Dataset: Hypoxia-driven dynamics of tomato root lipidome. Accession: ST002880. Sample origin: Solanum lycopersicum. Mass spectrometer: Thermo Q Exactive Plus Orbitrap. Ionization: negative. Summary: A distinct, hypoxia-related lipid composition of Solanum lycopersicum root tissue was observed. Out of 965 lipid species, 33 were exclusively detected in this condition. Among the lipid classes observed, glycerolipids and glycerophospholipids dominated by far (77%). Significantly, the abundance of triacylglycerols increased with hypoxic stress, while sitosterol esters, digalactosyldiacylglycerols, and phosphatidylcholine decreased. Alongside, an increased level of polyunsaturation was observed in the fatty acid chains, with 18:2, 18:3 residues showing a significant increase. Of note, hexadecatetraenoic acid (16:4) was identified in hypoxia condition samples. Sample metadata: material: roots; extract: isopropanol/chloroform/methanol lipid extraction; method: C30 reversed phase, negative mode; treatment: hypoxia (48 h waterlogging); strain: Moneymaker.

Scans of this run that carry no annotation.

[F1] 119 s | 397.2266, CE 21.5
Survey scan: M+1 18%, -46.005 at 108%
#mz  relative abundance
69.9506  17
154.0840  1
252.2992  2
267.8791  2
351.2122  2
397.2266  100

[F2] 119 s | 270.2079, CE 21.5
#mz  relative abundance
58.5902  6
70.5389  50
79.5806  6
80.7147  7
88.0389  72
107.6908  6
270.2083  100

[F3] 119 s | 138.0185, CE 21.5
#mz  relative abundance
108.0198  7
111.0071  10
127.0505  5
138.0185  100

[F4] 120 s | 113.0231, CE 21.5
#mz  relative abundance
68.9943  100

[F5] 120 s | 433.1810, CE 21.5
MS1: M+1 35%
#mz  relative abundance
78.8782  1
85.9026  1
151.9587  2
152.9948  2
288.7130  2
385.3298  1
433.1809  100

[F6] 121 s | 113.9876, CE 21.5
#mz  relative abundance
64.9980  4
68.9943  100
69.9691  45
69.9976  83
97.9299  82
100.9768  3
113.9877  17

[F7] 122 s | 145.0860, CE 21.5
#mz  relative abundance
83.0489  2
99.9244  7
100.9322  84
101.9322  10
115.9194  100
116.9196  10
116.9273  5

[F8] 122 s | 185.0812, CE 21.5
#mz  relative abundance
54.0287  6
63.8960  5
97.0643  7
123.0807  8
125.0957  21
140.8988  16
141.0910  100
151.1586  6
156.8938  25
169.9850  6
185.0810  75

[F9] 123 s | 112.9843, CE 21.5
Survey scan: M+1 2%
#mz  relative abundance
68.9942  100
112.9843  10

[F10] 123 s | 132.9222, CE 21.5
#mz  relative abundance
100.9321  9
115.9194  100
116.9195  5
132.9222  19

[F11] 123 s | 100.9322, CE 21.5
#mz  relative abundance
99.9244  29
100.8978  1
100.9247  24
100.9322  100

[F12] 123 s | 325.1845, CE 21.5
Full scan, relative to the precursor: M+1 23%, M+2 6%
#mz  relative abundance
70.8141  1
325.1843  100

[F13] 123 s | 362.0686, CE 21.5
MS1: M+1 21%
#mz  relative abundance
62.0252  2
134.0054  6
256.9986  10
296.6961  2
362.0681  100

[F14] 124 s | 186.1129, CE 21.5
#mz  relative abundance
92.8683  3
104.9082  3
125.0959  75
139.8879  4
142.0934  3
142.8969  4
143.0700  3
158.8920  8
169.0862  5
186.1126  100

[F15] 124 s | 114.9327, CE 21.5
#mz  relative abundance
68.9943  7
97.9299  9
99.9243  94
114.9327  100

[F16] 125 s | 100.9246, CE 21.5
#mz  relative abundance
99.9243  33
100.8968  1
100.9246  27
100.9321  100
100.9639  1

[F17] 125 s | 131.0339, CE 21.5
#mz  relative abundance
69.0837  44
69.0879  43
85.0643  11
87.0436  24
98.9375  4
99.9244  27
113.0224  3
113.9249  100
131.0340  10

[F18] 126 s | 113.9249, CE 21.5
#mz  relative abundance
68.9942  16
69.0471  6
69.0513  11
69.9976  14
97.9299  12
113.9249  100

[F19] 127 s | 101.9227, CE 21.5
#mz  relative abundance
71.0987  5
99.9243  100
101.9227  43

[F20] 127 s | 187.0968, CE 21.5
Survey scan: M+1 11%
#mz  relative abundance
59.0123  2
60.0213  1
98.9379  2
99.9244  2
100.9319  1
113.9250  4
115.9193  2
116.9269  2
125.0959  50
126.0993  3
142.8972  2
143.1064  2
143.8974  3
158.8919  3
159.8927  4
169.0865  2
187.0969  100

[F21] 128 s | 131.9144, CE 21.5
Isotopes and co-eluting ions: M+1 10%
#mz  relative abundance
99.9243  6
100.9322  5
115.9193  100

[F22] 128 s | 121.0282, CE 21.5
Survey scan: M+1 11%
#mz  relative abundance
58.4592  2
69.4914  12
69.4957  16
80.2699  2
94.0284  4
97.2655  3
113.4606  2
121.0282  100

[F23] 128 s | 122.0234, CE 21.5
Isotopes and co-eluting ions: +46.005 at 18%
#mz  relative abundance
50.9784  6
57.9620  7
70.9795  23
70.9837  14
94.0284  48
122.0235  100

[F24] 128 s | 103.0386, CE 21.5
#mz  relative abundance
57.0331  49
99.9242  24
100.9246  100
103.0387  43

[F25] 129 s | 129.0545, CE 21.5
#mz  relative abundance
84.9374  43
84.9838  31
85.0279  61
99.9244  100
129.0540  54

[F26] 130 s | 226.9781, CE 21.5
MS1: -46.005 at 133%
#mz  relative abundance
68.9942  12
70.9489  55
112.9841  100
159.1770  10
183.9091  8
209.1186  12

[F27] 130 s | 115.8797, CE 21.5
#mz  relative abundance
70.5871  12
99.9243  100

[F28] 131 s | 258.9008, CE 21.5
#mz  relative abundance
99.9243  4
200.8582  100

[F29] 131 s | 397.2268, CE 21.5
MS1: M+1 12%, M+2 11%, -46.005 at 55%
#mz  relative abundance
70.7340  5
70.7377  2
104.8341  1
184.8340  1
200.8721  1
397.2264  100

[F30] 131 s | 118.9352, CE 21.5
#mz  relative abundance
99.9242  35
100.9244  100
101.9225  60
101.9286  18

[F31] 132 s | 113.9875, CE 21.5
#mz  relative abundance
68.9943  100
69.1009  6
69.9976  83
97.9299  63
113.9876  14

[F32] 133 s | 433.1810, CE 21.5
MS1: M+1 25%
#mz  relative abundance
67.0887  1
152.9943  3
254.8300  1
433.1810  100

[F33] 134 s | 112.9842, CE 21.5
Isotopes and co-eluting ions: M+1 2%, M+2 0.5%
#mz  relative abundance
68.9942  100
112.9843  9

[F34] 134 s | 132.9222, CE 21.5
#mz  relative abundance
100.9322  8
115.9194  100
116.9195  4
132.9222  19

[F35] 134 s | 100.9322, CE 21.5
#mz  relative abundance
99.9244  30
100.8983  1
100.9247  22
100.9322  100

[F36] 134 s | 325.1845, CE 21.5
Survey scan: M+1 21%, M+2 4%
#mz  relative abundance
70.3830  1
325.1844  100

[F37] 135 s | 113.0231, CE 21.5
#mz  relative abundance
68.9943  100

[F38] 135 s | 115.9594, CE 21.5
#mz  relative abundance
99.9243  100
115.9579  5

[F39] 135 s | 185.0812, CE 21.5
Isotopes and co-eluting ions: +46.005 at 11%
#mz  relative abundance
83.0854  6
99.9244  15
103.0961  6
123.0800  12
125.0960  16
140.8991  21
141.0909  100
156.8937  27
185.0810  66

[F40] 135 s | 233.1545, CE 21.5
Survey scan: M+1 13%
#mz  relative abundance
83.0488  1
107.0950  1
134.8994  1
159.0653  1
200.1357  1
233.1544  100

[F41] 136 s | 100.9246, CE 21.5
#mz  relative abundance
99.9244  33
100.9014  1
100.9247  26
100.9322  100
100.9659  1

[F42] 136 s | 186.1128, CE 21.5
#mz  relative abundance
54.9126  3
70.8995  17
99.9243  4
100.9249  3
125.0959  78
142.8966  4
142.9435  4
158.8915  5
186.1127  100

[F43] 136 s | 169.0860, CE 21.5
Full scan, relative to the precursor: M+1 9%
#mz  relative abundance
69.0372  16
69.0414  70
71.0486  8
125.0593  6
125.0959  100
134.8947  3
169.0862  39

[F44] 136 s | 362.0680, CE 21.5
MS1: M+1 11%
#mz  relative abundance
128.9581  2
130.9433  2
134.0058  5
190.9495  2
202.9301  2
235.8995  2
256.9980  10
300.7263  2
330.0978  3
362.0681  100

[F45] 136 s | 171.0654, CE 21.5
#mz  relative abundance
59.0126  9
109.0644  9
115.9192  8
127.0750  100
127.1116  18
171.0652  34

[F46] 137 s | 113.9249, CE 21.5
#mz  relative abundance
68.9942  14
69.9976  12
93.1077  1
97.9299  10
113.9249  100

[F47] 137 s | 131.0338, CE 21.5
#mz  relative abundance
65.9547  4
85.0644  8
87.0438  30
98.9375  7
99.9244  37
109.0152  3
113.9249  100
131.0336  9

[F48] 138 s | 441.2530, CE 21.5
#mz  relative abundance
71.0622  11
112.9843  18
154.8941  3
293.1788  18
349.0974  2
441.2529  100

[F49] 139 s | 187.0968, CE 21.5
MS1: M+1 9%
#mz  relative abundance
59.0122  1
99.9243  2
113.9247  2
115.9191  1
116.9270  1
125.0959  47
126.0989  1
142.8970  1
143.8985  1
158.8921  2
159.8929  3
169.0859  2
187.0968  100

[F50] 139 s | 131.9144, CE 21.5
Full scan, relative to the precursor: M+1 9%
#mz  relative abundance
99.9242  7
100.9321  6
115.9193  100

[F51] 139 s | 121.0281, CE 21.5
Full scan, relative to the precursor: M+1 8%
#mz  relative abundance
52.9886  2
70.9229  2
94.0282  5
121.0282  100

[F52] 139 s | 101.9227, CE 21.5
#mz  relative abundance
99.9243  100
101.9227  39

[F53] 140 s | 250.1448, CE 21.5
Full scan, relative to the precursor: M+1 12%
#mz  relative abundance
103.9186  2
250.1446  100

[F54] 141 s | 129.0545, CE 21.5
#mz  relative abundance
84.9373  31
84.9837  37
85.0281  67
99.9245  100
101.0232  17
129.0537  30

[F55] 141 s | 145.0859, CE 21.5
#mz  relative abundance
69.8979  14
83.0487  2
99.9242  7
100.9322  77
101.9323  10
115.9193  100
116.9194  12
116.9273  5

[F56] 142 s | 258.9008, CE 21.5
#mz  relative abundance
99.9243  5
200.8582  100

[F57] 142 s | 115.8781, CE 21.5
#mz  relative abundance
70.0273  17
70.0316  5
99.9243  100
115.8792  7

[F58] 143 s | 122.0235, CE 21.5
#mz  relative abundance
55.0375  5
94.0284  39
122.0234  100

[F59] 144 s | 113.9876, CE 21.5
#mz  relative abundance
54.0388  4
68.9942  100
69.9976  84
70.0320  14
70.0363  30
97.9299  78
113.9877  19

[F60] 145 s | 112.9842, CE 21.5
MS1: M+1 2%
#mz  relative abundance
68.9942  100
112.9842  10

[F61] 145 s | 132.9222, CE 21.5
#mz  relative abundance
100.9322  9
115.9194  100
116.9196  4
132.9223  20

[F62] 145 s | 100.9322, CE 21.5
#mz  relative abundance
99.9243  27
100.9018  1
100.9247  23
100.9322  100
100.9662  1

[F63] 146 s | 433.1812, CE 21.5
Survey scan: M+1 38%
#mz  relative abundance
145.9099  2
152.9948  59
204.7614  2
302.9433  2
376.9094  2
433.1812  100

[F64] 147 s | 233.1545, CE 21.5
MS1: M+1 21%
#mz  relative abundance
51.0027  1
102.9589  1
156.0161  1
188.9426  1
233.1543  100

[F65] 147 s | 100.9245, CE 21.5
#mz  relative abundance
99.9243  31
100.8983  1
100.9246  27
100.9322  100
100.9628  1

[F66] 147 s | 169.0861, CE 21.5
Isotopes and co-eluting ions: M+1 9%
#mz  relative abundance
71.0487  12
83.0486  6
97.0644  3
125.0595  6
125.0958  100
134.8933  3
169.0859  32

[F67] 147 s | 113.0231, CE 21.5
#mz  relative abundance
68.9943  100

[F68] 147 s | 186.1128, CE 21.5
#mz  relative abundance
70.8839  16
70.8878  6
99.9245  5
125.0958  78
127.8871  3
141.9037  5
142.8965  4
158.8918  5
186.1128  100

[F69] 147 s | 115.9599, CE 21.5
#mz  relative abundance
69.1804  21
69.1847  19
99.9243  100
115.9580  6

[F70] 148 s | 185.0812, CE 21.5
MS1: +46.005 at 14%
#mz  relative abundance
99.9249  9
116.9268  6
117.9274  8
123.0797  8
125.0955  16
140.8989  19
141.0908  100
156.8939  26
162.8177  5
185.0810  74

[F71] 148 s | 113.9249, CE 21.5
#mz  relative abundance
68.9943  12
69.9976  9
97.9299  10
113.9249  100

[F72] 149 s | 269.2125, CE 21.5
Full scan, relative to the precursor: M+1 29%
#mz  relative abundance
50.8956  2
58.9723  2
269.2122  100

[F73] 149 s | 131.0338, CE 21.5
#mz  relative abundance
85.0644  10
87.0439  23
98.9377  9
99.9243  28
113.9249  100
131.0335  6

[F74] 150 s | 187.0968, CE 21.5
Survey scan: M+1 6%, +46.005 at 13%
#mz  relative abundance
58.9216  1
99.9245  4
113.9246  2
115.9195  2
116.9275  2
125.0959  44
126.0288  1
126.0992  2
128.8596  1
142.8967  2
142.9281  1
143.1071  1
143.8980  3
158.8918  4
159.8927  5
169.0871  2
187.0968  100
